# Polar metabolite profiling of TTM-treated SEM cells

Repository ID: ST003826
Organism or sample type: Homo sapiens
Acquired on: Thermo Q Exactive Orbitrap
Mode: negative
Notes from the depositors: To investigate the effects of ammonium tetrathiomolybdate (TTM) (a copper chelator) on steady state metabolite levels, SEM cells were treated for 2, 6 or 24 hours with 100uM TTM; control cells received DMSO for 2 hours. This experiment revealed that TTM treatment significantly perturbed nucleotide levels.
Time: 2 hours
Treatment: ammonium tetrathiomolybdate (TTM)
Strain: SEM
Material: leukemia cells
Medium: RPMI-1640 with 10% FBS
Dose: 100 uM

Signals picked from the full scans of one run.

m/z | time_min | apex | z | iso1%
269.102 | 1.70 | 3.8e5 | - | -
141.092 | 1.70 | 3.5e5 | - | -
185.154 | 1.70 | 3.4e5 | - | -
313.129 | 1.70 | 3.1e5 | - | -
181.087 | 1.70 | 3.0e5 | - | -
332.983 | 1.70 | 2.8e5 | - | -
349.202 | 1.70 | 2.4e5 | - | -
251.128 | 1.70 | 2.3e5 | - | -
185.081 | 1.72 | 8.8e5 | - | -
379.026 | 1.72 | 8.3e5 | - | -
153.092 | 1.72 | 7.7e5 | - | -
209.154 | 1.72 | 5.3e5 | - | -
745.559 | 1.72 | 4.5e5 | - | -
255.123 | 1.72 | 3.6e5 | - | -
487.986 | 1.72 | 3.5e5 | - | -
238.127 | 1.72 | 2.9e5 | - | -
155.107 | 1.72 | 2.7e5 | - | -
153.990 | 1.72 | 2.5e5 | - | -
701.533 | 1.72 | 2.5e5 | - | -
480.308 | 1.72 | 2.4e5 | - | -
199.134 | 1.74 | 4.7e5 | - | -
875.623 | 1.74 | 2.4e5 | - | -
135.030 | 1.75 | 1.0e6 | - | -
289.101 | 1.75 | 7.2e5 | - | -
584.356 | 1.75 | 5.4e5 | - | -
125.097 | 1.75 | 2.7e5 | - | -
753.566 | 1.75 | 2.6e5 | - | -
777.564 | 1.75 | 2.5e5 | - | -
834.623 | 1.75 | 2.3e5 | - | -
192.048 | 1.77 | 3.2e6 | 1 | 11
333.091 | 1.77 | 2.7e6 | 1 | 22
227.092 | 1.77 | 1.4e6 | - | -
379.038 | 1.77 | 3.5e5 | - | -
154.996 | 1.77 | 3.1e5 | - | -
757.097 | 1.77 | 2.4e5 | - | -
250.144 | 1.77 | 2.2e5 | - | -
209.118 | 1.77 | 2.1e5 | - | -
165.040 | 1.79 | 1.4e6 | - | -
728.561 | 1.79 | 4.6e5 | - | -
806.593 | 1.79 | 3.9e5 | 1 | 51
